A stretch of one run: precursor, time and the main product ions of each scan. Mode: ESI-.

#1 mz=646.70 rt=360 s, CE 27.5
abundant [above 50% of base peak]:
365.42	390.40	616.69	627.55	628.63
less abundant [15-50%]:
263.24	364.36	366.37	391.38	392.47	614.70	615.96	617.63	629.72

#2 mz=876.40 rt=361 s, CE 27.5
abundant [above 50% of base peak]:
714.53	728.65
less abundant [15-50%]:
727.72	742.74	743.72	754.71
low abundance [below 15%]:
279.23	715.65	726.87	729.62	741.75	744.72	753.91	813.69

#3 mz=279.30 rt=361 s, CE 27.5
abundant [above 50% of base peak]:
261.24
less abundant [15-50%]:
262.20
low abundance [below 15%]:
97.06	192.20	205.04	233.13	235.14	243.11	259.19	279.09

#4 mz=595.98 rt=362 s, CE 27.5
abundant [above 50% of base peak]:
435.27	463.33	505.42
less abundant [15-50%]:
464.37	506.57
low abundance [below 15%]:
239.10	409.53	502.79	562.73	563.74	575.80	577.64	579.36	580.55

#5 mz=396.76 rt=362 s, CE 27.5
abundant [above 50% of base peak]:
369.27
less abundant [15-50%]:
339.24	343.04	351.27	352.27	355.24	367.42	368.61	379.40
low abundance [below 15%]:
309.24	338.36	353.38	366.31	370.18

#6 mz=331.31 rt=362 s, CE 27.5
abundant [above 50% of base peak]:
313.27
less abundant [15-50%]:
314.25
low abundance [below 15%]:
331.32

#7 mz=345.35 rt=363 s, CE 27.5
abundant [above 50% of base peak]:
313.33
less abundant [15-50%]:
314.30
low abundance [below 15%]:
327.24	331.34	332.29

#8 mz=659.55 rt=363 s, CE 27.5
abundant [above 50% of base peak]:
365.26	627.60
less abundant [15-50%]:
404.42	598.55	616.50	628.64	630.74	642.32
low abundance [below 15%]:
361.36	366.24	599.54	617.61	629.71	641.28

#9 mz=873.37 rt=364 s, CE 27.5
abundant [above 50% of base peak]:
741.67
low abundance [below 15%]:
726.19	726.80	742.51	752.75	797.61	811.69	812.70

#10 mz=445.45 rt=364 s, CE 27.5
abundant [above 50% of base peak]:
313.36
less abundant [15-50%]:
314.39	415.30
low abundance [below 15%]:
191.02	192.06	295.26	296.38	331.32	416.40	427.38	428.40

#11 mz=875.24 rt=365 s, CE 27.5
abundant [above 50% of base peak]:
726.71	741.61	742.69
less abundant [15-50%]:
727.66	743.79
low abundance [below 15%]:
739.58	752.57	753.65	754.68	797.64	798.74	811.69	812.74	828.75

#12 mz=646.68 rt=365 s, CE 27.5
abundant [above 50% of base peak]:
390.37	616.70	627.53	628.59
less abundant [15-50%]:
263.15	364.47	365.42	366.34	391.38	392.48	406.43	614.59	617.65	629.66

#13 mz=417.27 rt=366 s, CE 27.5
abundant [above 50% of base peak]:
343.27
less abundant [15-50%]:
325.26
low abundance [below 15%]:
344.34	372.07	385.45

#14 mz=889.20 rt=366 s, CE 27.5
abundant [above 50% of base peak]:
726.64
less abundant [15-50%]:
727.71	740.73	767.67
low abundance [below 15%]:
419.48	581.40	741.69	752.68	766.62	768.54	811.66	825.64	826.63	827.74

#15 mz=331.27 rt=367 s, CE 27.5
abundant [above 50% of base peak]:
313.37
less abundant [15-50%]:
314.35
low abundance [below 15%]:
331.33

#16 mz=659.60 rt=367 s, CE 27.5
abundant [above 50% of base peak]:
627.69	628.66
less abundant [15-50%]:
365.21	378.30	379.46	390.39	404.43	626.88	629.95	630.68	641.56	642.74
low abundance [below 15%]:
598.47	616.28

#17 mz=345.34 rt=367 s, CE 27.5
abundant [above 50% of base peak]:
313.35
less abundant [15-50%]:
314.32
low abundance [below 15%]:
331.35

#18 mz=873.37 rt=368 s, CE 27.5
abundant [above 50% of base peak]:
741.67
less abundant [15-50%]:
726.57
low abundance [below 15%]:
269.37	297.04	405.24	567.32	585.35	601.18	742.74	752.74	799.64	810.78	811.69	812.58

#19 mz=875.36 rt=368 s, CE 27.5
abundant [above 50% of base peak]:
726.56	741.70	742.69
less abundant [15-50%]:
727.63	743.60
low abundance [below 15%]:
713.48	728.85	739.65	752.62	753.59	754.62	798.69	811.68	812.67

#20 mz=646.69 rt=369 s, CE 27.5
abundant [above 50% of base peak]:
390.39	616.65	627.57	628.60
less abundant [15-50%]:
364.47	365.39	366.37	367.51	391.39	392.48	614.61	615.67	617.76	629.68

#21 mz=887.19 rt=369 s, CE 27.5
abundant [above 50% of base peak]:
581.37	765.50	824.54	826.63
less abundant [15-50%]:
283.31	419.20	582.41	738.81	739.52	764.55	766.51	823.36	825.69	827.71

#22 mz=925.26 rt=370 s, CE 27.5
abundant [above 50% of base peak]:
837.19
less abundant [15-50%]:
663.21	838.19
low abundance [below 15%]:
487.14	488.21	494.26	664.26	665.20	764.45	863.65	864.45	894.78	903.66	904.56

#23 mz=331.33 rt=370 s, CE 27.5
abundant [above 50% of base peak]:
313.31
less abundant [15-50%]:
314.24
low abundance [below 15%]:
331.30

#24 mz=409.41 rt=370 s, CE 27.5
abundant [above 50% of base peak]:
335.26
less abundant [15-50%]:
336.21	391.25
low abundance [below 15%]:
349.37	351.53	352.35	353.28	365.20	392.17	394.29

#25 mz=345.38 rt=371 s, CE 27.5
abundant [above 50% of base peak]:
313.35
low abundance [below 15%]:
314.27	331.26

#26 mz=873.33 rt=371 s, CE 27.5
abundant [above 50% of base peak]:
741.67
low abundance [below 15%]:
567.54	726.67	797.76	810.59	811.89	812.83

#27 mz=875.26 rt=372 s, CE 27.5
abundant [above 50% of base peak]:
726.64	741.67
less abundant [15-50%]:
727.66	742.74	743.65
low abundance [below 15%]:
728.72	739.64	752.72	753.63	797.67	798.68	811.74	812.64	828.72

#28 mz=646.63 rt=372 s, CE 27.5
abundant [above 50% of base peak]:
390.43	616.72	627.63	628.60
less abundant [15-50%]:
364.37	365.44	391.46	392.42	614.65	617.70	629.67
low abundance [below 15%]:
366.41	367.41	615.88

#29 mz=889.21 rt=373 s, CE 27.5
abundant [above 50% of base peak]:
726.63
less abundant [15-50%]:
727.64	740.72	741.60	766.54	767.50	826.56
low abundance [below 15%]:
752.65	753.59	768.51	811.81	825.65	827.66	828.69

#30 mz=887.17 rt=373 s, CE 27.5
abundant [above 50% of base peak]:
579.25	765.60	823.74	824.67	826.68
less abundant [15-50%]:
281.31	329.18	417.30	739.62	764.55	809.66	823.04	825.74	827.65

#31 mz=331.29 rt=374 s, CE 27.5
abundant [above 50% of base peak]:
313.29
less abundant [15-50%]:
314.32
low abundance [below 15%]:
331.31

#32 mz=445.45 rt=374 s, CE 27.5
abundant [above 50% of base peak]:
313.28
less abundant [15-50%]:
314.34	415.29
low abundance [below 15%]:
162.03	177.02	191.11	192.09	295.24	331.24	416.49	427.47	428.38

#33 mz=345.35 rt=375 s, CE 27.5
abundant [above 50% of base peak]:
313.27
less abundant [15-50%]:
314.31
low abundance [below 15%]:
327.26	331.28	332.33

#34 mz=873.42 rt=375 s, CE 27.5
abundant [above 50% of base peak]:
741.72
less abundant [15-50%]:
726.59
low abundance [below 15%]:
739.75	742.77	752.66	796.37	810.67	811.72	812.53	813.63	827.02	827.85	828.67	829.48

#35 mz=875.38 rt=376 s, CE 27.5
abundant [above 50% of base peak]:
726.56	727.66
less abundant [15-50%]:
728.75	741.68	742.69
low abundance [below 15%]:
739.53	743.66	752.69	753.65	754.68	797.71	798.57	811.65	812.81

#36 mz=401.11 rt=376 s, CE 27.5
abundant [above 50% of base peak]:
294.88	400.90
low abundance [below 15%]:
188.92	295.98

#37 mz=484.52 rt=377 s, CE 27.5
abundant [above 50% of base peak]:
441.00
low abundance [below 15%]:
200.03	378.42	379.09	401.00	423.34	439.71	452.96	458.97	461.39	462.78	467.00	468.09	469.88

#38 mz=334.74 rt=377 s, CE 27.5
abundant [above 50% of base peak]:
294.84
low abundance [below 15%]:
295.91	315.27

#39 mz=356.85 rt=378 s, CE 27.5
abundant [above 50% of base peak]:
294.90	312.75
less abundant [15-50%]:
311.92
low abundance [below 15%]:
236.91	250.81	269.09	309.71	310.88	314.24	324.92	334.90	337.04	344.05	346.79

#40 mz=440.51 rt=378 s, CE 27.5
abundant [above 50% of base peak]:
400.93
low abundance [below 15%]:
334.98	371.05	373.05	378.00	378.72	395.06	402.02	408.91	413.03	417.44	418.56	423.77	438.87

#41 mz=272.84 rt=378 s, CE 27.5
abundant [above 50% of base peak]:
228.96
low abundance [below 15%]:
246.96

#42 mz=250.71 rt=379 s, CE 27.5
abundant [above 50% of base peak]:
206.88
less abundant [15-50%]:
188.86	206.09
low abundance [below 15%]:
138.14	179.09	194.20	200.64	204.41	205.07	220.13	233.13	234.43	235.30	236.10

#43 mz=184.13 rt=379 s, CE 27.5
abundant [above 50% of base peak]:
88.96	139.05	165.11
less abundant [15-50%]:
68.92	109.04	123.04	141.10	155.13
low abundance [below 15%]:
56.95	100.87	124.80	138.37	153.09	165.99

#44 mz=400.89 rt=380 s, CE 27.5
abundant [above 50% of base peak]:
294.85	400.90
low abundance [below 15%]:
189.03	295.82	356.13	356.96	377.95	382.91	387.00	391.92

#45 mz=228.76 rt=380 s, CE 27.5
abundant [above 50% of base peak]:
188.97
less abundant [15-50%]:
184.79
low abundance [below 15%]:
124.97	138.29	157.20	166.99	183.03	190.04	210.87

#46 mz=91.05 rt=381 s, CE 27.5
abundant [above 50% of base peak]:
90.87
low abundance [below 15%]:
58.91	70.92	75.03	88.86

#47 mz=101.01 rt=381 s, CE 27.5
abundant [above 50% of base peak]:
100.99
less abundant [15-50%]:
56.99

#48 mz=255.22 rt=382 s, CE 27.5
abundant [above 50% of base peak]:
236.91
less abundant [15-50%]:
255.21
low abundance [below 15%]:
102.23	120.97	136.95	180.13	186.62	192.93	211.04	214.97	225.20	227.68	237.87	240.78

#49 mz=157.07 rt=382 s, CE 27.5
abundant [above 50% of base peak]:
157.02
low abundance [below 15%]:
83.90	87.07	99.01	113.08	125.08	127.08	128.05	129.03	139.04

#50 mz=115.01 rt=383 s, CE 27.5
abundant [above 50% of base peak]:
115.01
low abundance [below 15%]:
59.02	70.83	96.99

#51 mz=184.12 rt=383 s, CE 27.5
abundant [above 50% of base peak]:
89.01	139.04	165.01
less abundant [15-50%]:
141.03	167.16
low abundance [below 15%]:
69.02	91.84	93.03	101.15	114.89	121.11	124.85	140.03	155.03

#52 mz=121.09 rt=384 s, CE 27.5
abundant [above 50% of base peak]:
120.92
low abundance [below 15%]:
77.00

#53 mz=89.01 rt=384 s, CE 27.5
abundant [above 50% of base peak]:
88.93
low abundance [below 15%]:
88.32

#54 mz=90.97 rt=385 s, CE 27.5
abundant [above 50% of base peak]:
90.85
low abundance [below 15%]:
59.05	71.02	75.10	89.05

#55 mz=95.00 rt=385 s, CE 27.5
abundant [above 50% of base peak]:
94.89
low abundance [below 15%]:
94.07

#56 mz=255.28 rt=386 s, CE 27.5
abundant [above 50% of base peak]:
236.84
low abundance [below 15%]:
211.07	222.97	232.00	237.87	245.81	246.77	255.11

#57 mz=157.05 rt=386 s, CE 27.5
abundant [above 50% of base peak]:
157.06
low abundance [below 15%]:
94.95	99.01	111.03	112.80	124.89	128.17	129.10	138.10	139.07

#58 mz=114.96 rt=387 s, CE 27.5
abundant [above 50% of base peak]:
114.98
low abundance [below 15%]:
70.92

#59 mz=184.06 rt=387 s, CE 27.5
abundant [above 50% of base peak]:
88.83	139.02	165.04
less abundant [15-50%]:
109.03	166.99
low abundance [below 15%]:
56.92	72.95	101.04	125.24	140.02	153.05	154.25	155.94	166.07

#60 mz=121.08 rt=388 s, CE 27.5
abundant [above 50% of base peak]:
120.91
low abundance [below 15%]:
76.87

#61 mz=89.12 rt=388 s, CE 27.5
abundant [above 50% of base peak]:
88.95
low abundance [below 15%]:
87.91

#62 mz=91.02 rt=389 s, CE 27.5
abundant [above 50% of base peak]:
90.97
low abundance [below 15%]:
58.95	70.98	88.92

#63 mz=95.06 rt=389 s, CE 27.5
abundant [above 50% of base peak]:
94.93
low abundance [below 15%]:
94.03

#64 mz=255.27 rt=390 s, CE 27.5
abundant [above 50% of base peak]:
236.82
low abundance [below 15%]:
142.09	210.97	237.94	245.12	245.91	246.73	255.56

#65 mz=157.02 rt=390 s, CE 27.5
abundant [above 50% of base peak]:
156.98
low abundance [below 15%]:
70.92	95.03	112.09	113.03	125.06	129.06	138.07	138.97

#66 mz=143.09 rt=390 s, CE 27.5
abundant [above 50% of base peak]:
143.01
low abundance [below 15%]:
96.98	98.05	98.99	114.02	119.98	124.40	125.12

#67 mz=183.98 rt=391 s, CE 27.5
abundant [above 50% of base peak]:
88.91	139.10	164.96
less abundant [15-50%]:
155.10
low abundance [below 15%]:
56.95	68.99	101.00	110.81	125.09	136.99	140.13	140.99	142.07	165.87

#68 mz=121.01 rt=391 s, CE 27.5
abundant [above 50% of base peak]:
120.98
low abundance [below 15%]:
76.91	100.95

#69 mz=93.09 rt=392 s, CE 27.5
abundant [above 50% of base peak]:
92.92

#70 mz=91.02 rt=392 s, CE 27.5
abundant [above 50% of base peak]:
90.94
low abundance [below 15%]:
59.00	70.84	88.88

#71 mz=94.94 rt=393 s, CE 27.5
abundant [above 50% of base peak]:
94.91
low abundance [below 15%]:
93.97

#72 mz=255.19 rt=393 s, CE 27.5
abundant [above 50% of base peak]:
236.92
less abundant [15-50%]:
246.13	255.12
low abundance [below 15%]:
87.15	190.90	197.02	210.98	217.60	225.01	233.27	235.95	237.82	240.91	244.87

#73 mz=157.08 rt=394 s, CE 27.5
abundant [above 50% of base peak]:
157.12
low abundance [below 15%]:
71.01	111.07	113.03	127.93	128.85	138.94

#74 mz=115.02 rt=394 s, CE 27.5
abundant [above 50% of base peak]:
114.95
low abundance [below 15%]:
58.91	70.96	96.97

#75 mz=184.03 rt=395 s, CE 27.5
abundant [above 50% of base peak]:
138.99	165.02
less abundant [15-50%]:
68.93	88.98	100.94	110.87	140.23	141.18	155.05	165.92
low abundance [below 15%]:
108.85	124.15	137.39	169.05

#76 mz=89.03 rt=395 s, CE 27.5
abundant [above 50% of base peak]:
89.00
low abundance [below 15%]:
88.29

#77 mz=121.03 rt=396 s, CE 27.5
abundant [above 50% of base peak]:
120.97
low abundance [below 15%]:
77.04	93.10

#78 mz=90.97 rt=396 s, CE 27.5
abundant [above 50% of base peak]:
91.00
low abundance [below 15%]:
59.00	70.99	89.00

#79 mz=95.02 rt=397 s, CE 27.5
abundant [above 50% of base peak]:
94.99
low abundance [below 15%]:
94.09

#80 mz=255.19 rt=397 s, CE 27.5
abundant [above 50% of base peak]:
236.82
less abundant [15-50%]:
255.06
low abundance [below 15%]:
168.06	183.06	192.09	198.96	210.22	211.18	232.34	237.85	241.23	244.87	245.66	246.45

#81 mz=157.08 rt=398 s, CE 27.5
abundant [above 50% of base peak]:
157.00
low abundance [below 15%]:
100.90	111.00	112.96	125.99	126.83	129.09	138.00	138.97

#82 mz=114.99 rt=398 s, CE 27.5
abundant [above 50% of base peak]:
115.02
low abundance [below 15%]:
71.02	97.02

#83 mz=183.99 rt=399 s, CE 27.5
abundant [above 50% of base peak]:
139.13	165.01
less abundant [15-50%]:
88.87	140.11	140.96
low abundance [below 15%]:
57.20	94.43	95.90	96.91	125.00	154.82	166.05	167.04	167.98

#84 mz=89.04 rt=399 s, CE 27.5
abundant [above 50% of base peak]:
88.90
low abundance [below 15%]:
88.17

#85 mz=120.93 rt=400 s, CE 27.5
abundant [above 50% of base peak]:
121.00
low abundance [below 15%]:
76.90	92.99

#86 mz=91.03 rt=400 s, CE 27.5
abundant [above 50% of base peak]:
90.87
low abundance [below 15%]:
59.04	70.91	88.97

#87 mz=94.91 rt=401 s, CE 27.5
abundant [above 50% of base peak]:
94.99
low abundance [below 15%]:
94.08

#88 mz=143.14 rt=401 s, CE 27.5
abundant [above 50% of base peak]:
142.93
low abundance [below 15%]:
85.04	96.94	99.02	113.11	124.06	125.06

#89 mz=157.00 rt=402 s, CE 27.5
abundant [above 50% of base peak]:
156.97
low abundance [below 15%]:
84.82	98.09	98.95	101.07	113.08	114.17	115.07	138.93

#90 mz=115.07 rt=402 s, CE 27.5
abundant [above 50% of base peak]:
115.00
low abundance [below 15%]:
71.00	96.99

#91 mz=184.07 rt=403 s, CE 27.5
abundant [above 50% of base peak]:
89.04	139.03	164.99
less abundant [15-50%]:
101.01	124.96	140.30	141.12
low abundance [below 15%]:
69.00	91.93	109.03	122.94	136.84	152.80	167.07

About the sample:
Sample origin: Rattus norvegicus
MS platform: Thermo Q Exactive Orbitrap
Preparation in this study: Brain hemisphere flash frozen in liquid nitrogen; reversed phase ACE Excel 2 C18-PFP column (100 x 2.1 mm, 2 um); Thermo Q Exactive Orbitrap, positive and negative modes.
Sample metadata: material: brain tissue; method: negative mode, reversed phase C18-PFP; chromatography: Reversed phase; ACE Excel 2 C18-PFP (100 x 2.1mm, 2um)
Data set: Cocaine administration and withdrawal
Repository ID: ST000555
